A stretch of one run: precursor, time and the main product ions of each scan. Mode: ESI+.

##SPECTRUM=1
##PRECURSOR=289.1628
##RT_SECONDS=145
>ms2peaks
(289.161 100)
(277.044 22)
(272.134 20)
(271.117 22)
(270.180 19)
(267.062 20)
(257.152 23)
(254.141 19)
(246.078 22)
(215.100 19)
(213.135 19)
(212.132 19)
(209.069 21)
(206.153 22)
(199.121 24)
(191.113 20)
(179.065 19)
(160.112 20)

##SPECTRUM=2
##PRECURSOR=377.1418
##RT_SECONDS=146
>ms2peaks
(377.142 100)
(319.135 18)
(297.214 5)
(291.077 6)
(290.168 6)
(275.047 5)
(265.117 5)
(261.149 7)
(260.102 6)
(227.099 6)
(215.106 6)
(211.088 6)
(209.049 6)
(187.114 5)
(174.083 6)
(172.135 5)
(139.126 5)
(113.075 5)

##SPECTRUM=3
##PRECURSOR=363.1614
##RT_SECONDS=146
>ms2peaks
(363.159 100)
(332.297 20)
(305.162 19)
(305.097 24)
(300.224 20)
(299.108 21)
(291.087 21)
(276.084 19)
(250.087 19)
(247.097 23)
(232.991 22)
(231.144 23)
(201.117 19)
(179.068 19)
(171.105 21)
(167.070 21)
(95.069 19)
(79.026 22)

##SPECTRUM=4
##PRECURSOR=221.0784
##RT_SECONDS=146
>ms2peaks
(221.077 100)
(217.025 17)
(200.046 25)
(199.057 23)
(195.109 18)
(192.049 25)
(191.041 19)
(181.009 17)
(177.172 17)
(176.069 19)
(161.988 20)
(157.044 18)
(156.033 17)
(154.093 16)
(142.021 22)
(141.045 18)
(109.100 19)
(88.015 22)

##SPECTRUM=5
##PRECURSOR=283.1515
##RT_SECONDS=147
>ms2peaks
(283.150 100)
(281.138 19)
(268.071 9)
(266.129 9)
(265.139 28)
(264.132 13)
(255.052 12)
(223.092 15)
(221.121 13)
(201.038 10)
(199.006 9)
(188.073 10)
(156.110 9)
(145.104 9)
(145.075 13)
(135.096 9)
(115.043 12)
(99.044 10)

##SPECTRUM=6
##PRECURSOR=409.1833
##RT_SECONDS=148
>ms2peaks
(409.181 100)
(407.189 48)
(400.115 10)
(365.168 13)
(320.126 9)
(278.048 9)
(271.094 9)
(252.162 11)
(241.074 9)
(234.112 10)
(223.065 9)
(211.092 9)
(197.009 10)
(158.103 11)
(156.083 11)
(153.064 9)
(124.046 10)
(109.104 10)

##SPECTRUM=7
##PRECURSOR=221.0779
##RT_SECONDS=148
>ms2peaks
(221.079 100)
(218.073 23)
(212.090 18)
(210.078 31)
(203.140 24)
(201.089 23)
(200.083 19)
(200.047 16)
(199.054 17)
(197.166 18)
(192.143 16)
(191.066 19)
(191.005 22)
(188.090 19)
(180.036 21)
(166.051 16)
(157.092 24)
(157.066 17)

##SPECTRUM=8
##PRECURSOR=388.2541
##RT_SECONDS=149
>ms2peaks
(388.254 34)
(372.233 11)
(371.229 100)
(366.333 6)
(331.112 6)
(283.177 6)
(221.135 6)
(209.154 5)
(208.138 12)
(207.137 13)
(198.117 6)
(179.144 7)
(177.111 16)
(165.127 9)
(149.093 10)
(135.112 8)
(133.086 19)
(89.059 17)

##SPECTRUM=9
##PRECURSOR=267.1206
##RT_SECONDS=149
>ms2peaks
(267.119 100)
(251.125 45)
(250.187 26)
(235.064 25)
(233.037 25)
(222.097 25)
(209.114 23)
(208.138 24)
(208.077 26)
(177.055 25)
(161.062 25)
(155.152 23)
(141.094 43)
(133.098 24)
(127.081 31)
(124.041 27)
(99.039 25)
(89.058 24)

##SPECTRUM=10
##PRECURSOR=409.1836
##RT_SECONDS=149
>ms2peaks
(409.184 100)
(407.264 7)
(407.190 52)
(391.101 7)
(365.160 7)
(349.195 7)
(317.096 8)
(315.097 8)
(306.104 7)
(278.161 11)
(258.151 8)
(249.115 11)
(235.116 8)
(223.095 11)
(121.095 7)
(97.033 8)
(90.066 9)
(86.097 9)

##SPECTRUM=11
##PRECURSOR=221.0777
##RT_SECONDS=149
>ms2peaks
(221.078 100)
(214.080 12)
(213.073 13)
(209.067 17)
(199.062 15)
(197.009 12)
(188.027 16)
(177.055 18)
(175.119 12)
(174.054 15)
(164.993 12)
(156.055 12)
(154.011 13)
(145.097 15)
(140.106 15)
(139.050 14)
(137.067 12)
(111.086 15)

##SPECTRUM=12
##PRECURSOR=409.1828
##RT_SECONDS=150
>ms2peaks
(409.186 100)
(407.250 14)
(407.188 96)
(349.200 12)
(349.175 17)
(332.159 13)
(303.353 11)
(273.113 15)
(268.084 11)
(249.071 13)
(233.122 16)
(223.108 12)
(221.079 19)
(212.107 11)
(210.135 18)
(177.055 11)
(157.126 11)
(100.043 11)

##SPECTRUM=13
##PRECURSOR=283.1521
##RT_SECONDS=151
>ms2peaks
(283.154 100)
(266.139 27)
(265.141 15)
(260.093 11)
(259.067 12)
(254.081 11)
(252.085 12)
(251.084 18)
(226.227 10)
(212.067 11)
(202.064 11)
(170.055 11)
(167.101 10)
(167.073 17)
(161.058 12)
(151.069 11)
(125.091 12)
(116.070 10)

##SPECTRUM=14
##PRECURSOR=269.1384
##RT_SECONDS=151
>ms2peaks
(256.118 58)
(254.141 61)
(252.136 100)
(233.111 62)
(223.160 71)
(215.104 58)
(205.102 61)
(195.045 66)
(187.060 61)
(175.067 69)
(169.127 64)
(166.041 61)
(141.092 64)
(138.048 58)
(125.096 58)
(111.086 64)
(101.053 59)
(86.097 59)

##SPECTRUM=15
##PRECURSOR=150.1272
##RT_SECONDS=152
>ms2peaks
(150.127 100)
(145.058 4)
(141.983 4)
(140.047 4)
(138.043 6)
(136.104 8)
(135.103 12)
(134.101 5)
(133.009 4)
(132.008 14)
(131.042 4)
(126.042 5)
(117.039 5)
(116.970 3)
(112.990 3)
(109.981 4)
(104.003 3)
(80.098 2)

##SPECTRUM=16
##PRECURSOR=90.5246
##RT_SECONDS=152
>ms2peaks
(88.073 8)
(88.020 39)
(79.059 18)
(79.014 100)

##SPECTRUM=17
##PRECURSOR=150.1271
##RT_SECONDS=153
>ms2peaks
(150.127 100)
(143.102 4)
(140.040 3)
(135.107 9)
(132.004 6)
(131.088 3)
(131.034 4)
(128.027 3)
(123.075 3)
(116.970 3)
(110.006 3)
(108.998 3)
(107.081 4)
(104.008 3)
(97.956 3)
(93.075 3)
(93.019 3)
(75.054 2)

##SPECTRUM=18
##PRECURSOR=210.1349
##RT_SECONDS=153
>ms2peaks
(210.135 100)
(201.078 13)
(195.092 12)
(193.132 29)
(193.052 11)
(188.082 13)
(184.075 16)
(181.134 15)
(170.060 12)
(167.094 13)
(161.100 14)
(154.006 12)
(151.072 12)
(141.034 14)
(119.089 12)
(96.032 15)
(93.071 11)
(91.056 13)

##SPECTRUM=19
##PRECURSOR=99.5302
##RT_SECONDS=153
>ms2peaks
(98.002 28)
(97.033 36)
(88.022 100)
(81.068 7)
(79.018 38)

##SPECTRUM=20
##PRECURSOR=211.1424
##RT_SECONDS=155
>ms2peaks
(211.144 100)
(203.075 9)
(193.143 9)
(193.122 17)
(188.064 12)
(187.062 10)
(182.069 9)
(179.060 10)
(169.127 9)
(165.088 9)
(155.157 11)
(154.081 9)
(153.091 17)
(143.994 14)
(138.132 9)
(105.078 9)
(94.064 9)
(83.086 12)

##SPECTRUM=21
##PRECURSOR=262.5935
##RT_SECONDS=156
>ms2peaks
(260.090 26)
(251.084 100)
(242.107 25)
(236.088 35)
(227.021 31)
(211.097 26)
(209.150 31)
(207.094 23)
(205.074 23)
(197.157 25)
(191.066 28)
(152.100 26)
(145.096 30)
(123.077 23)
(120.044 23)
(109.065 43)
(102.052 26)
(86.093 25)

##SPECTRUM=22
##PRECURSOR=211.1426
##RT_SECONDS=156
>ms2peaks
(211.145 100)
(195.098 9)
(194.084 10)
(193.135 8)
(183.149 16)
(181.098 9)
(179.064 10)
(177.042 11)
(169.078 8)
(167.073 9)
(167.019 18)
(160.056 8)
(157.054 10)
(153.057 8)
(144.001 9)
(140.024 9)
(125.081 11)
(111.115 8)

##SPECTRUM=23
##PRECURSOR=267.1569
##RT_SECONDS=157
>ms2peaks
(267.156 100)
(250.165 12)
(250.114 9)
(249.114 9)
(239.042 8)
(233.108 8)
(231.108 10)
(221.120 8)
(220.120 14)
(212.214 9)
(210.037 11)
(205.114 10)
(185.094 9)
(135.055 10)
(132.081 9)
(126.040 9)
(123.081 12)
(112.051 8)

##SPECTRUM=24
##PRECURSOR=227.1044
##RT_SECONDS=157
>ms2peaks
(227.102 100)
(211.077 9)
(209.150 21)
(205.100 8)
(189.044 9)
(186.984 9)
(171.017 9)
(169.087 9)
(167.111 8)
(167.040 9)
(151.113 9)
(149.059 9)
(143.955 12)
(140.991 13)
(127.074 8)
(109.100 9)
(95.084 8)
(93.069 17)

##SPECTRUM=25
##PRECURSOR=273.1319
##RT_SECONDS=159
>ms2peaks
(273.131 100)
(252.080 15)
(251.085 18)
(249.037 19)
(242.119 18)
(239.119 15)
(215.140 49)
(213.110 34)
(190.099 17)
(189.097 16)
(184.077 29)
(172.166 16)
(172.129 62)
(154.122 17)
(152.081 18)
(137.093 15)
(129.056 40)
(111.040 15)

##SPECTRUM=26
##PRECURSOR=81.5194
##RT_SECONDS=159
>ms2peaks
(79.016 100)
(78.575 52)

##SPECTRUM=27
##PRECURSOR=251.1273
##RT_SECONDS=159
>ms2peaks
(251.124 100)
(239.087 27)
(232.160 29)
(231.060 28)
(211.139 40)
(210.083 41)
(205.091 49)
(202.070 27)
(201.021 27)
(193.060 56)
(185.032 28)
(183.002 27)
(179.799 27)
(176.037 31)
(162.026 27)
(151.035 27)
(145.037 27)
(89.064 29)

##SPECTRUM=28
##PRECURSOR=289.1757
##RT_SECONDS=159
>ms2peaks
(280.110 53)
(259.131 53)
(251.098 55)
(248.111 53)
(246.165 61)
(240.083 54)
(216.053 55)
(197.138 55)
(193.030 53)
(188.117 54)
(174.077 80)
(172.974 48)
(171.066 54)
(154.125 100)
(143.066 51)
(132.030 56)
(128.070 50)
(109.023 60)

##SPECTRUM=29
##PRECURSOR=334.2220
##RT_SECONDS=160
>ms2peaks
(334.221 100)
(331.699 10)
(317.187 10)
(316.367 10)
(305.085 16)
(278.082 10)
(274.114 9)
(272.186 9)
(249.134 10)
(247.043 9)
(235.092 9)
(219.059 10)
(216.129 13)
(215.127 73)
(201.106 9)
(195.076 9)
(181.052 10)
(139.111 9)

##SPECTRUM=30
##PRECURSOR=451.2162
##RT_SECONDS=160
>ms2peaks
(451.213 100)
(449.192 19)
(395.248 12)
(393.216 34)
(369.146 14)
(348.656 13)
(346.193 12)
(307.151 13)
(286.101 13)
(274.048 12)
(267.161 32)
(253.085 12)
(252.156 13)
(239.127 12)
(237.149 18)
(202.002 12)
(163.066 12)
(125.058 14)

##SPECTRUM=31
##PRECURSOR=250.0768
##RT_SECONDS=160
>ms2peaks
(250.076 39)
(231.121 57)
(228.064 20)
(213.108 100)
(206.093 21)
(193.059 18)
(191.098 27)
(191.058 26)
(175.092 42)
(174.074 18)
(158.089 26)
(157.086 46)
(155.063 28)
(154.130 18)
(141.029 17)
(111.113 19)
(106.047 17)
(97.025 17)

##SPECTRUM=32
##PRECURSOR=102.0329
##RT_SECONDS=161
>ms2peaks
(100.034 24)
(97.028 29)
(95.026 9)
(91.915 4)
(91.024 5)
(90.043 8)
(88.123 10)
(88.023 81)
(80.012 8)
(79.017 100)

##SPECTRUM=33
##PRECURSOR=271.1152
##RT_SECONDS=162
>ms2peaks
(271.119 100)
(253.184 10)
(253.083 10)
(237.069 10)
(235.129 17)
(233.061 10)
(226.158 11)
(216.041 11)
(194.046 10)
(188.090 10)
(184.072 10)
(154.083 10)
(147.089 10)
(144.068 10)
(141.060 10)
(122.033 13)
(99.049 10)
(95.084 10)

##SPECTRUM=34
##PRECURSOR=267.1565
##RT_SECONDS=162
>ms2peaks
(267.157 100)
(258.164 7)
(249.147 9)
(249.112 74)
(236.091 6)
(231.130 7)
(226.102 6)
(224.137 6)
(221.117 8)
(219.103 7)
(213.109 8)
(203.070 8)
(176.050 6)
(173.056 7)
(169.070 10)
(167.109 6)
(125.062 7)
(123.081 6)

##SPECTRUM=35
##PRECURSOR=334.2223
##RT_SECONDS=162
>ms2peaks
(334.224 84)
(326.824 9)
(317.154 14)
(317.124 14)
(309.075 10)
(306.099 14)
(305.090 14)
(298.214 9)
(216.126 23)
(215.126 100)
(171.116 9)
(165.017 9)
(151.042 9)
(133.062 10)
(125.092 16)
(120.099 12)
(118.049 8)
(101.063 9)

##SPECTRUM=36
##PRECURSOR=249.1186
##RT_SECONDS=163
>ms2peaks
(249.115 100)
(233.116 8)
(232.124 19)
(231.161 8)
(231.123 52)
(227.100 13)
(218.097 13)
(213.112 64)
(209.081 7)
(205.094 15)
(204.080 10)
(193.052 9)
(175.096 17)
(157.084 16)
(145.063 11)
(124.046 7)
(121.095 7)
(111.080 21)

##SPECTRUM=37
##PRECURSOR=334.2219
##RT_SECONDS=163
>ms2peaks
(334.223 93)
(317.125 14)
(306.100 11)
(305.090 10)
(287.078 10)
(250.081 7)
(243.077 7)
(235.120 7)
(221.058 6)
(216.130 15)
(215.127 100)
(203.091 7)
(201.126 10)
(197.110 10)
(188.071 7)
(185.078 11)
(111.046 10)
(97.101 9)

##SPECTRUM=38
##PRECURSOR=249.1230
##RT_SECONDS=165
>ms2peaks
(243.056 35)
(232.135 36)
(231.117 100)
(231.053 56)
(213.112 54)
(213.042 35)
(203.079 56)
(203.072 35)
(198.126 46)
(193.065 44)
(183.039 36)
(175.027 40)
(171.047 35)
(161.090 57)
(157.089 43)
(135.076 35)
(133.098 37)
(123.053 37)

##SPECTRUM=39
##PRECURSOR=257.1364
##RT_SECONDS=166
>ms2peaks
(257.137 100)
(240.135 7)
(237.095 8)
(237.071 7)
(234.080 8)
(231.051 15)
(224.041 8)
(215.059 10)
(197.082 19)
(195.028 11)
(168.104 8)
(156.984 9)
(152.054 8)
(143.114 7)
(139.074 8)
(131.067 8)
(115.073 7)
(110.035 9)

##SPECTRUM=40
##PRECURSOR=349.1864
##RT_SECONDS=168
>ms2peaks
(349.182 18)
(347.204 100)
(345.361 12)
(333.180 13)
(314.159 12)
(258.084 11)
(257.101 11)
(229.011 11)
(195.112 11)
(183.064 12)
(178.999 11)
(176.109 10)
(175.096 43)
(165.091 11)
(159.001 12)
(157.085 65)
(93.030 11)
(86.097 12)

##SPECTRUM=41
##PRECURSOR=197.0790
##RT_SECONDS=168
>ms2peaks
(197.078 100)
(181.079 7)
(178.071 10)
(176.021 7)
(159.043 9)
(154.966 7)
(152.078 7)
(151.128 8)
(149.053 6)
(139.032 8)
(133.098 7)
(125.039 9)
(123.119 7)
(121.102 7)
(114.971 8)
(109.069 6)
(98.059 6)
(81.074 8)

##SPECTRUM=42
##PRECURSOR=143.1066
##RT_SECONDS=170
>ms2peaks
(143.108 80)
(140.998 28)
(125.988 28)
(125.097 100)
(125.052 20)
(117.984 20)
(114.104 28)
(113.961 32)
(103.953 33)
(102.967 23)
(98.973 30)
(98.104 31)
(97.964 26)
(97.100 51)
(84.959 47)
(84.943 23)
(84.083 28)
(83.086 29)

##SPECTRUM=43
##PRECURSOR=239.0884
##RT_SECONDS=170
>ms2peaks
(239.091 100)
(237.083 13)
(236.896 12)
(234.885 13)
(228.081 11)
(227.057 13)
(221.118 17)
(220.162 15)
(220.102 12)
(219.156 13)
(203.098 11)
(192.102 14)
(179.052 14)
(149.099 14)
(125.102 11)
(121.045 11)
(109.065 12)
(99.047 13)

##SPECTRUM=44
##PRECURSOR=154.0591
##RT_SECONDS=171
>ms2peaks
(154.057 100)
(151.035 11)
(140.054 13)
(136.984 12)
(127.070 14)
(127.035 31)
(125.094 14)
(125.005 13)
(123.055 10)
(117.076 12)
(115.043 17)
(113.966 15)
(112.002 24)
(109.101 13)
(109.063 16)
(99.039 13)
(93.065 15)
(81.070 14)

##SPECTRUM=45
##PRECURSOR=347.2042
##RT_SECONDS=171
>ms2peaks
(347.206 100)
(326.141 10)
(318.182 9)
(308.107 12)
(307.108 10)
(303.176 10)
(289.165 8)
(269.079 10)
(255.104 8)
(243.096 11)
(233.073 8)
(215.071 11)
(213.120 7)
(211.077 8)
(193.043 7)
(173.134 9)
(153.074 8)
(137.061 7)

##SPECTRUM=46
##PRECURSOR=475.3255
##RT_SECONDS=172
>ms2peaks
(475.323 100)
(473.245 12)
(445.141 13)
(424.513 9)
(395.182 8)
(382.234 10)
(318.196 9)
(297.150 11)
(297.115 9)
(279.143 9)
(271.128 9)
(249.075 9)
(239.082 9)
(207.117 9)
(141.057 9)
(108.053 8)
(95.084 8)
(89.057 9)

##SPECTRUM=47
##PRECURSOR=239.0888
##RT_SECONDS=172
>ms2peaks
(239.088 100)
(235.144 17)
(230.135 17)
(223.134 15)
(218.111 19)
(195.103 18)
(192.104 38)
(188.068 21)
(185.102 26)
(181.112 19)
(169.047 16)
(166.079 16)
(165.091 15)
(163.109 15)
(130.051 17)
(120.078 25)
(99.041 19)
(97.096 16)

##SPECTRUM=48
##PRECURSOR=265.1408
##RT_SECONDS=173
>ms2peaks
(265.142 100)
(252.083 15)
(249.110 54)
(245.089 13)
(236.057 14)
(231.142 24)
(230.117 14)
(221.119 15)
(208.017 14)
(205.080 14)
(190.156 14)
(169.082 13)
(167.109 13)
(165.129 13)
(161.095 23)
(155.030 13)
(152.029 18)
(99.045 14)

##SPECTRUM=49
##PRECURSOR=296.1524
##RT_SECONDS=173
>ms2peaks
(296.151 100)
(281.177 21)
(279.146 33)
(275.087 23)
(274.140 25)
(257.248 28)
(256.058 19)
(237.092 29)
(235.076 21)
(232.183 20)
(221.146 21)
(198.089 22)
(193.143 21)
(183.093 22)
(181.087 23)
(177.079 21)
(155.083 19)
(89.059 19)

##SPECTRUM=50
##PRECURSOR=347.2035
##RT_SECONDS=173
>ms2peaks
(347.202 100)
(338.142 13)
(326.144 27)
(325.677 13)
(304.130 11)
(303.117 14)
(294.182 13)
(286.176 14)
(259.092 11)
(254.125 12)
(238.074 12)
(223.092 13)
(219.141 11)
(207.071 16)
(193.051 16)
(159.113 12)
(147.047 11)
(111.078 11)

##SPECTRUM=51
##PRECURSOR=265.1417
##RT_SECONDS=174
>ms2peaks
(265.142 100)
(249.149 22)
(249.111 15)
(239.076 13)
(231.133 13)
(207.097 18)
(203.069 10)
(183.104 10)
(175.101 11)
(151.075 11)
(134.034 10)
(131.085 11)
(121.041 10)
(111.046 11)
(111.017 11)
(101.059 11)
(99.045 19)
(83.055 11)

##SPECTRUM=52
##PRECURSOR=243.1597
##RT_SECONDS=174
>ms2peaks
(226.039 53)
(225.111 74)
(207.103 48)
(203.053 51)
(199.076 51)
(184.140 50)
(179.108 60)
(172.057 49)
(161.094 81)
(151.118 50)
(143.106 88)
(115.079 48)
(112.087 49)
(107.083 100)
(101.056 53)
(97.101 51)
(83.087 50)
(81.070 55)

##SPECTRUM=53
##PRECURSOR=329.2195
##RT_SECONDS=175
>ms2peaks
(329.218 100)
(327.150 32)
(311.820 22)
(311.093 34)
(295.190 29)
(295.154 36)
(295.074 24)
(293.087 19)
(289.076 21)
(289.047 19)
(287.124 24)
(281.119 23)
(258.763 22)
(209.114 29)
(191.104 19)
(163.078 19)
(155.105 43)
(125.061 21)

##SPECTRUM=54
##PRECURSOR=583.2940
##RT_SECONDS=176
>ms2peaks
(583.293 100)
(581.281 15)
(580.314 13)
(558.206 14)
(534.239 18)
(526.291 17)
(525.289 40)
(501.534 13)
(461.749 13)
(459.540 13)
(393.186 13)
(323.111 14)
(321.145 20)
(297.122 17)
(273.065 21)
(267.155 26)
(232.102 13)
(181.050 22)

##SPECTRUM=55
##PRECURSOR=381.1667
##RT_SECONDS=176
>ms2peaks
(381.167 100)
(365.201 14)
(364.163 13)
(363.153 33)
(345.140 12)
(293.156 12)
(282.065 12)
(265.173 16)
(258.082 20)
(249.084 12)
(245.819 12)
(219.153 12)
(207.067 15)
(201.103 12)
(188.106 12)
(181.051 16)
(121.039 54)
(119.085 13)

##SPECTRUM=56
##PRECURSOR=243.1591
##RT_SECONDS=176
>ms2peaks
(243.159 52)
(226.155 40)
(225.107 65)
(211.074 40)
(207.137 62)
(207.102 39)
(196.086 46)
(191.099 67)
(183.099 100)
(178.034 46)
(169.085 50)
(147.050 52)
(143.108 49)
(141.090 42)
(131.033 43)
(127.074 41)
(99.080 41)
(93.073 54)

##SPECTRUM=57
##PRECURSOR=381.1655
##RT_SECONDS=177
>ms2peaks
(381.164 94)
(379.208 44)
(379.172 46)
(374.122 31)
(365.172 35)
(363.186 39)
(363.153 100)
(360.082 31)
(334.172 30)
(330.157 31)
(311.196 31)
(271.124 30)
(255.126 34)
(254.075 29)
(207.065 57)
(197.051 31)
(181.047 72)
(121.037 83)

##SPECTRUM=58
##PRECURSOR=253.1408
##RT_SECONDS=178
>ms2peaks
(253.142 100)
(244.099 8)
(240.043 7)
(235.138 12)
(225.118 7)
(218.123 7)
(216.059 7)
(213.076 7)
(201.095 7)
(199.180 7)
(191.856 7)
(191.077 7)
(190.019 8)
(181.074 8)
(166.087 7)
(163.038 8)
(136.089 7)
(97.041 7)

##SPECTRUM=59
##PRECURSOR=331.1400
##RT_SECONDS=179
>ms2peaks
(331.141 100)
(313.143 30)
(308.099 30)
(289.160 25)
(289.074 24)
(284.128 30)
(267.072 24)
(254.132 39)
(251.174 25)
(249.121 28)
(246.081 23)
(243.084 24)
(188.104 23)
(181.052 48)
(129.056 65)
(113.060 27)
(111.044 59)
(101.062 42)

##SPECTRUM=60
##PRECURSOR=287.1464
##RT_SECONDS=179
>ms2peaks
(287.147 100)
(285.126 47)
(282.135 29)
(271.092 26)
(265.072 28)
(256.045 25)
(251.126 39)
(220.030 31)
(217.142 25)
(201.095 25)
(194.115 24)
(194.037 25)
(181.087 24)
(160.076 26)
(151.034 24)
(109.063 36)
(103.070 26)
(90.062 24)

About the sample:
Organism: Homo sapiens
MS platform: maXis
Extract: ethanol-water (1:1)
Material: hand skin swab
Time: 4 months after first collection (Time2)
Method: maXis Impact, ESI positive
Dataset: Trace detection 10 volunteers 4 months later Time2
